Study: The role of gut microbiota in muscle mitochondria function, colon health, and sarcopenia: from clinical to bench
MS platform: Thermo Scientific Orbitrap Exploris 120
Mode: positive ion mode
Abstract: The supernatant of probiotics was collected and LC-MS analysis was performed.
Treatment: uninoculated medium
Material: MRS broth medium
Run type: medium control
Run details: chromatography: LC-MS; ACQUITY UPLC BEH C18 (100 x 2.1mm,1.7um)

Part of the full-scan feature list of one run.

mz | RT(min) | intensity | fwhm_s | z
799.0 | 1.21 | 1.5e6 | 17 | -
178.1 | 1.21 | 5.8e5 | 13 | -
914.1 | 1.22 | 2.2e6 | 5 | -
642.1 | 1.22 | 1.7e6 | 11 | -
930.6 | 1.22 | 1.4e6 | 15 | -
669.8 | 1.22 | 9.2e5 | 9 | -
903.1 | 1.22 | 6.4e5 | 4 | -
639.4 | 1.22 | 6.4e5 | 7 | -
89.1 | 1.23 | 4.8e6 | 3 | -
661.1 | 1.23 | 3.9e6 | 7 | -
901.1 | 1.23 | 3.7e6 | 17 | -
650.8 | 1.23 | 3.7e6 | 19 | 1
377.7 | 1.23 | 3.0e6 | 7 | -
675.8 | 1.23 | 3.0e6 | 6 | -
820.5 | 1.23 | 2.1e6 | 17 | -
798.5 | 1.23 | 1.8e6 | 9 | -
226.1 | 1.23 | 1.7e6 | 6 | -
930.3 | 1.23 | 1.6e6 | 8 | 1
950.6 | 1.23 | 1.5e6 | 17 | -
946.1 | 1.23 | 1.5e6 | 7 | -
368.7 | 1.23 | 1.4e6 | 12 | -
244.1 | 1.23 | 1.3e6 | 11 | -
930.0 | 1.23 | 1.2e6 | 14 | -
973.1 | 1.23 | 1.2e6 | 13 | -
827.5 | 1.23 | 1.1e6 | 7 | -
953.6 | 1.23 | 1.1e6 | 20 | -
75.0 | 1.23 | 1.1e6 | 15 | -
181.1 | 1.23 | 1.0e6 | 7 | -
666.8 | 1.23 | 1.0e6 | 6 | -
628.1 | 1.23 | 1.0e6 | 11 | -
989.1 | 1.23 | 1.0e6 | 4 | -
1001.6 | 1.23 | 1.0e6 | 5 | -
298.2 | 1.23 | 1.0e6 | 21 | 1
642.4 | 1.23 | 9.8e5 | 13 | -
676.1 | 1.23 | 9.0e5 | 3 | -
676.4 | 1.23 | 8.9e5 | 4 | -
380.1 | 1.23 | 8.4e5 | 3 | -
944.0 | 1.23 | 7.2e5 | 8 | -
962.1 | 1.23 | 6.6e5 | 7 | -
284.1 | 1.23 | 5.6e5 | 10 | -
632.4 | 1.24 | 1.2e6 | 11 | -
375.1 | 1.24 | 1.1e6 | 6 | -
588.4 | 1.24 | 1.1e6 | 15 | -
827.0 | 1.24 | 9.7e5 | 8 | -
945.3 | 1.24 | 9.5e5 | 15 | -
944.3 | 1.24 | 6.8e5 | 5 | -
187.1 | 1.24 | 5.9e5 | 7 | -
625.7 | 1.24 | 5.8e5 | 9 | -
126.1 | 1.26 | 1.5e6 | 5 | -
691.1 | 1.26 | 6.6e5 | 6 | -
801.5 | 1.26 | 5.8e5 | 8 | -
872.5 | 1.27 | 7.3e6 | 11 | -
960.1 | 1.27 | 4.0e6 | 2 | -
951.1 | 1.27 | 1.5e6 | 3 | -
821.5 | 1.27 | 1.5e6 | 6 | -
940.1 | 1.27 | 9.4e5 | 6 | -
490.3 | 1.27 | 7.5e5 | 3 | -
669.1 | 1.27 | 7.4e5 | 9 | -
1017.2 | 1.27 | 6.7e5 | 4 | -
192.1 | 1.27 | 5.9e5 | 7 | -
953.1 | 1.27 | 5.8e5 | 8 | -
156.1 | 1.27 | 5.8e5 | 5 | -
186.1 | 1.28 | 7.1e6 | 9 | -
629.7 | 1.28 | 2.3e6 | 10 | -
478.8 | 1.28 | 1.4e6 | 9 | -
647.1 | 1.28 | 1.2e6 | 8 | -
684.1 | 1.28 | 9.2e5 | 5 | -
259.1 | 1.28 | 7.6e5 | 4 | -
654.1 | 1.28 | 6.5e5 | 9 | -
632.7 | 1.29 | 8.9e5 | 4 | -
654.8 | 1.29 | 6.3e5 | 8 | -
233.1 | 1.30 | 2.7e6 | 6 | -
300.1 | 1.30 | 1.1e6 | 3 | -
617.4 | 1.30 | 5.9e5 | 4 | -
261.1 | 1.31 | 1.1e6 | 5 | -
683.8 | 1.31 | 6.6e5 | 6 | -
626.1 | 1.31 | 5.4e5 | 5 | -
278.1 | 1.32 | 5.4e6 | 5 | -
956.6 | 1.34 | 8.1e6 | 11 | 1
113.0 | 1.34 | 4.6e6 | 5 | -
644.8 | 1.34 | 1.5e6 | 5 | -
86.1 | 1.36 | 3.4e6 | 4 | -
87.0 | 1.36 | 3.2e6 | 4 | -
201.1 | 1.36 | 2.1e6 | 5 | -
1025.2 | 1.37 | 4.5e6 | 13 | -
191.2 | 1.37 | 3.6e6 | 5 | -
155.1 | 1.37 | 1.7e6 | 5 | -
918.6 | 1.37 | 6.2e5 | 12 | -
230.1 | 1.37 | 5.7e5 | 11 | -
939.1 | 1.37 | 5.5e5 | 5 | -
713.1 | 1.38 | 4.0e6 | 5 | -
715.1 | 1.38 | 3.8e6 | 5 | -
711.1 | 1.38 | 3.8e6 | 5 | -
338.0 | 1.38 | 2.9e6 | 5 | -
169.1 | 1.38 | 2.7e6 | 4 | -
340.0 | 1.38 | 2.2e6 | 5 | -
717.1 | 1.38 | 2.0e6 | 5 | -
709.1 | 1.38 | 1.9e6 | 5 | -
200.1 | 1.38 | 1.5e6 | 13 | -
177.0 | 1.38 | 1.5e6 | 5 | -
179.0 | 1.38 | 1.3e6 | 5 | -
287.0 | 1.38 | 9.2e5 | 4 | -
285.0 | 1.39 | 1.1e6 | 6 | -
332.1 | 1.40 | 1.6e6 | 3 | -
939.6 | 1.40 | 1.1e6 | 16 | -
916.1 | 1.40 | 6.9e5 | 7 | -
283.1 | 1.40 | 5.8e5 | 7 | -
151.1 | 1.41 | 7.4e6 | 3 | -
824.5 | 1.41 | 5.6e6 | 12 | 1
916.6 | 1.41 | 3.6e6 | 8 | 1
1000.6 | 1.41 | 3.6e6 | 10 | 1
960.1 | 1.41 | 3.6e6 | 3 | 1
1004.1 | 1.41 | 3.4e6 | 37 | -
249.1 | 1.41 | 1.6e6 | 3 | -
238.1 | 1.41 | 1.6e6 | 3 | -
961.6 | 1.41 | 1.6e6 | 6 | 1
946.1 | 1.41 | 1.6e6 | 7 | 1
1004.6 | 1.41 | 1.2e6 | 8 | -
990.1 | 1.41 | 1.2e6 | 14 | -
241.1 | 1.41 | 7.4e5 | 3 | -
1007.6 | 1.41 | 6.6e5 | 3 | -
106.5 | 1.41 | 6.5e5 | 11 | -
289.1 | 1.41 | 5.5e5 | 2 | -
468.3 | 1.42 | 2.3e6 | 18 | -
688.3 | 1.42 | 1.3e6 | 3 | -
910.6 | 1.42 | 9.2e5 | 7 | -
1007.1 | 1.42 | 7.9e5 | 3 | -
250.1 | 1.43 | 6.3e6 | 6 | -
958.1 | 1.43 | 1.7e6 | 3 | -
823.5 | 1.43 | 5.8e5 | 20 | -
194.1 | 1.44 | 1.5e6 | 11 | -
631.8 | 1.44 | 1.1e6 | 3 | -
256.1 | 1.44 | 1.0e6 | 5 | -
995.6 | 1.44 | 6.4e5 | 8 | -
1028.6 | 1.44 | 6.3e5 | 5 | -
467.8 | 1.45 | 8.0e6 | 13 | -
122.1 | 1.45 | 3.9e6 | 3 | -
644.4 | 1.45 | 1.7e6 | 17 | -
974.3 | 1.45 | 1.4e6 | 9 | -
557.8 | 1.45 | 9.7e5 | 2 | -
295.1 | 1.45 | 9.5e5 | 4 | -
204.1 | 1.45 | 7.6e5 | 17 | -
844.0 | 1.45 | 7.5e5 | 20 | -
964.0 | 1.45 | 7.2e5 | 4 | -
950.6 | 1.45 | 7.0e5 | 17 | -
358.3 | 1.45 | 6.0e5 | 7 | -
159.0 | 1.47 | 6.1e6 | 5 | -
324.1 | 1.47 | 3.7e6 | 5 | 1
105.1 | 1.47 | 3.3e6 | 4 | -
944.6 | 1.47 | 2.8e6 | 9 | -
412.7 | 1.47 | 1.2e6 | 5 | -
221.1 | 1.47 | 9.4e5 | 9 | -
557.3 | 1.47 | 8.6e5 | 5 | -
175.0 | 1.47 | 6.4e5 | 9 | -
705.1 | 1.48 | 1.4e6 | 11 | -
688.4 | 1.48 | 1.4e6 | 5 | -
207.1 | 1.48 | 1.3e6 | 4 | -
1023.7 | 1.48 | 9.6e5 | 8 | -
951.6 | 1.48 | 8.1e5 | 6 | -
973.3 | 1.48 | 7.3e5 | 6 | -
963.6 | 1.48 | 6.3e5 | 5 | -
955.1 | 1.48 | 5.7e5 | 13 | -
921.4 | 1.48 | 5.5e5 | 7 | -
930.3 | 1.48 | 5.4e5 | 5 | -
1024.7 | 1.49 | 7.5e6 | 26 | -
421.8 | 1.49 | 6.0e6 | 9 | -
960.1 | 1.49 | 3.1e6 | 9 | -
967.1 | 1.49 | 2.5e6 | 15 | 1
422.3 | 1.49 | 2.4e6 | 8 | -
1011.6 | 1.49 | 1.6e6 | 9 | -
983.6 | 1.49 | 1.2e6 | 10 | -
183.1 | 1.49 | 1.2e6 | 5 | -
986.1 | 1.49 | 8.1e5 | 9 | -
655.4 | 1.49 | 7.9e5 | 9 | -
802.0 | 1.49 | 6.6e5 | 6 | -
993.6 | 1.49 | 6.4e5 | 7 | -
1008.1 | 1.49 | 6.0e5 | 5 | -
951.0 | 1.49 | 5.5e5 | 5 | -
945.1 | 1.50 | 3.2e6 | 10 | 1
842.5 | 1.50 | 2.2e6 | 21 | -
979.6 | 1.50 | 2.0e6 | 13 | -
887.6 | 1.50 | 1.7e6 | 21 | -
994.6 | 1.50 | 8.7e5 | 10 | -
669.4 | 1.50 | 7.2e5 | 5 | -
1017.2 | 1.50 | 6.4e5 | 9 | -
1106.2 | 1.50 | 6.4e5 | 6 | -
1105.7 | 1.50 | 6.3e5 | 4 | -
157.1 | 1.50 | 5.4e5 | 7 | -
980.1 | 1.51 | 1.8e6 | 6 | -
1011.1 | 1.51 | 1.1e6 | 21 | 1
985.6 | 1.51 | 1.1e6 | 5 | -
545.3 | 1.51 | 6.7e5 | 5 | -
1007.5 | 1.51 | 6.6e5 | 8 | -
272.1 | 1.52 | 4.6e6 | 7 | -
967.6 | 1.52 | 2.7e6 | 13 | -
703.1 | 1.52 | 2.3e6 | 9 | -
843.0 | 1.52 | 1.8e6 | 25 | -
651.8 | 1.52 | 1.6e6 | 12 | -
895.6 | 1.52 | 1.3e6 | 8 | -
73.3 | 1.52 | 1.1e6 | 7 | -
